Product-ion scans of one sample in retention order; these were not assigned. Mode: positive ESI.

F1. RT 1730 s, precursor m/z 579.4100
231.0894	128
255.0762	157
257.1974	200
305.1461	612
307.2888	320
331.2446	187
469.3309	459
487.3912	999
505.3281	183
561.3227	865

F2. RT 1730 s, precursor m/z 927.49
489.2357	69
651.3163	999
652.2560	314
653.2745	55
677.2930	141
678.2849	53
679.2814	166
680.3815	44
763.3537	30

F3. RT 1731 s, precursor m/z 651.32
347.0710	86
405.1438	153
489.2245	999
490.2139	229

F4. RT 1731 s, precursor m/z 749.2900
247.2653	296
265.0413	177
291.1546	999
309.1365	280
317.3001	201
335.0354	335
353.1135	264
623.2560	206
661.3005	282
705.4244	720

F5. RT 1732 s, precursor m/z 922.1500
305.1766	790
331.1413	408
333.2318	118
487.3345	122
561.2821	197
579.3201	999
580.3432	396
723.2982	334
724.3639	153
741.1435	188

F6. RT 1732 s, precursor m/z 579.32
257.2571	234
305.2738	511
307.2162	221
331.2533	286
391.3531	208
469.4011	468
487.3832	999
505.4310	227
561.3904	745
562.3423	233

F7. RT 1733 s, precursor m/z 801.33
265.0021	570
299.1324	456
309.0754	382
343.0474	839
353.0393	436
397.0702	359
591.2112	999
669.1904	251
713.2927	629
757.5151	699

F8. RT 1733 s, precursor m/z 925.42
333.3154	74
335.2436	63
489.2462	87
581.4271	71
582.4080	162
583.4224	138
651.2924	999
652.2713	292
677.2671	244
678.3437	70

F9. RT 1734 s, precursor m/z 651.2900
347.1075	78
405.0670	137
489.1855	999
490.2021	187

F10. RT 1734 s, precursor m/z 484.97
351.2861	199
393.4420	212
402.0081	206
447.9064	220
449.1863	550
453.4459	322
454.4348	227
457.3392	172
466.3272	999
467.2118	780

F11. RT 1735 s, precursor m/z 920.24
305.1613	679
331.1956	393
467.2685	55
469.3123	61
487.3441	151
561.4076	208
579.3297	999
705.4164	54
723.3746	321
740.9064	174

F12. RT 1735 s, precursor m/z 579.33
231.1420	182
255.1581	197
257.0563	249
305.2694	708
331.1959	150
405.3344	150
469.4079	362
487.3880	999
505.2944	429
561.4619	867

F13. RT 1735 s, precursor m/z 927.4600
489.2325	69
651.2985	999
652.2884	335
653.2520	61
677.3003	154
678.4641	72
679.3404	150
680.3089	49
763.3715	31

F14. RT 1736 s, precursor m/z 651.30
347.1345	97
405.1147	150
489.2448	999
490.2198	260

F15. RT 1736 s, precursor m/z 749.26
235.1074	207
247.1678	253
291.1716	999
309.0300	336
335.1651	367
343.1141	218
353.1679	248
623.2281	392
661.2902	457
705.2256	489

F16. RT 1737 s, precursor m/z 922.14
305.1673	812
306.2446	123
331.1411	440
333.2621	123
561.3233	172
579.3725	999
580.3535	312
581.4556	178
723.3815	338
724.3877	136

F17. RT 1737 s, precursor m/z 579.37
255.2330	140
305.2780	463
307.1857	142
331.1730	244
451.2125	153
469.3010	242
487.3423	648
505.3453	269
561.3483	999
562.4359	192

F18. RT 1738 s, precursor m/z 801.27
265.1423	564
299.1864	376
309.1746	553
343.0008	659
353.1749	358
397.3068	353
503.2751	244
591.3008	999
713.3708	506
757.3570	742

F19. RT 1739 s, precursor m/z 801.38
265.0917	453
299.1239	442
309.0687	462
343.0884	831
353.1218	361
397.1734	280
591.3008	999
713.2608	454
724.4935	381
757.2189	556

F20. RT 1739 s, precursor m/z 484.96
313.0488	151
351.3339	54
358.4380	49
424.1894	67
426.5186	85
449.2042	423
457.3664	94
466.2397	314
467.1939	999
468.3440	88

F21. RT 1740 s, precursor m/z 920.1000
305.1391	775
331.1604	396
469.3878	87
487.3552	134
561.4350	205
579.3263	999
706.8416	65
723.3270	434
740.5062	81
741.3040	93

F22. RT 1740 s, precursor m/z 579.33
229.0781	200
255.2896	201
257.1950	274
305.2522	549
331.3316	248
441.3715	202
469.3698	220
487.4111	935
505.2892	265
561.3726	999

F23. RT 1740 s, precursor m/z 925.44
333.2184	58
335.2549	49
489.2266	69
581.4447	61
582.4117	143
583.3918	108
651.3210	999
652.3045	269
677.2754	203
678.3489	62

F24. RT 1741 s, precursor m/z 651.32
347.0518	78
405.1295	165
489.2219	999
490.1945	203

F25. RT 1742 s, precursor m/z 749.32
247.2050	262
265.1392	191
291.2095	999
309.1179	310
335.1454	487
529.2877	226
617.3557	183
623.1114	201
661.2809	515
705.2563	474

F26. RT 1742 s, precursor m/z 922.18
305.1839	749
306.2195	138
331.2009	454
487.3192	126
561.3405	207
579.3823	999
580.3747	338
723.3488	336
724.3537	125
741.2148	133

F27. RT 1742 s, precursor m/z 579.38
255.1322	184
257.1654	177
305.1705	523
331.2257	209
469.2952	525
487.3105	961
488.4310	177
505.4020	238
561.3809	999
562.3861	238

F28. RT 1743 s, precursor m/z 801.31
299.0789	442
309.1588	438
342.7190	409
343.3329	698
353.2502	488
397.0441	437
441.0802	370
591.1981	888
713.2608	456
757.4223	999

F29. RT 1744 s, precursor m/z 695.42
199.1095	162
209.0876	171
211.0432	149
213.1185	156
222.9870	146
225.1067	147
239.1050	187
251.1022	139
367.1324	178
385.3301	999

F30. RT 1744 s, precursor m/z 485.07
292.1770	77
353.0650	75
410.0461	96
423.8722	241
425.4733	87
449.2158	659
451.6584	74
466.4027	999
467.1685	499
468.2935	82

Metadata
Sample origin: Ostreococcus marinus
Mass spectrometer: LTQ XL
Preparation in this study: Total lipid extracts of phytoplankton cultures analysed by LC-MS on an LTQ XL in positive ion mode.
Method: LTQ XL, positive mode
Extract: total lipid extract
Dataset: Eukaryotic marine phytoplankton cultures total lipid extracts positive mode
Accession: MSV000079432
